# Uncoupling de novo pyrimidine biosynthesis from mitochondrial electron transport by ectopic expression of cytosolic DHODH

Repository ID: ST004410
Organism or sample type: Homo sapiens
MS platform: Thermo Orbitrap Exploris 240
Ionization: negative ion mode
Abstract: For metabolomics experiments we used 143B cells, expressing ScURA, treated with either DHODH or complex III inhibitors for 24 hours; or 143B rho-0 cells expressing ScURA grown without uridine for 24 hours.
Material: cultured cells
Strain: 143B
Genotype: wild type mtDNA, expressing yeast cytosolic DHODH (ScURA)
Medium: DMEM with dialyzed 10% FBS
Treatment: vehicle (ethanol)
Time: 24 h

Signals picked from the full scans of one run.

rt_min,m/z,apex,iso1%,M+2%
18.27,131.071,2.3e5,-,-
18.30,60.009,4.1e5,-,-
18.30,224.166,2.3e5,-,-
18.30,312.011,1.8e5,-,-
18.30,269.249,1.3e5,-,-
18.32,184.968,1.7e5,-,-
18.35,165.041,1.5e5,-,-
18.36,257.240,2.9e5,-,-
18.36,268.924,1.4e5,-,-
18.39,226.863,5.0e5,-,-
18.41,87.009,2.3e5,-,-
18.41,102.056,1.4e5,-,-
18.43,89.043,1.6e5,-,-
18.44,196.939,7.1e5,-,-
18.44,185.118,1.8e5,-,-
18.46,206.047,2.2e5,-,-
18.47,74.025,1.9e5,-,-
18.47,224.916,1.7e5,-,-
18.47,312.914,1.5e5,-,-
18.49,60.986,5.5e5,-,-
18.49,143.108,1.3e5,-,-
18.51,60.997,3.8e5,-,-
18.51,84.009,2.7e5,-,-
18.51,146.966,2.0e5,-,-
18.51,238.128,1.3e5,-,-
18.54,87.045,1.7e5,-,-
18.54,169.098,1.6e5,-,-
18.55,194.906,1.7e5,-,-
18.55,98.967,1.7e5,-,-
18.57,96.009,1.4e5,-,-
18.62,221.155,1.8e5,-,-
18.65,199.170,5.5e5,-,-
18.67,122.968,4.0e5,-,-
18.68,85.030,2.4e5,-,-
18.68,237.134,2.2e5,-,-
18.68,224.916,1.7e5,-,-
18.71,297.244,2.3e5,-,-
18.71,400.867,2.2e5,-,-
18.71,285.271,2.0e5,-,-
18.73,226.863,5.2e5,-,-
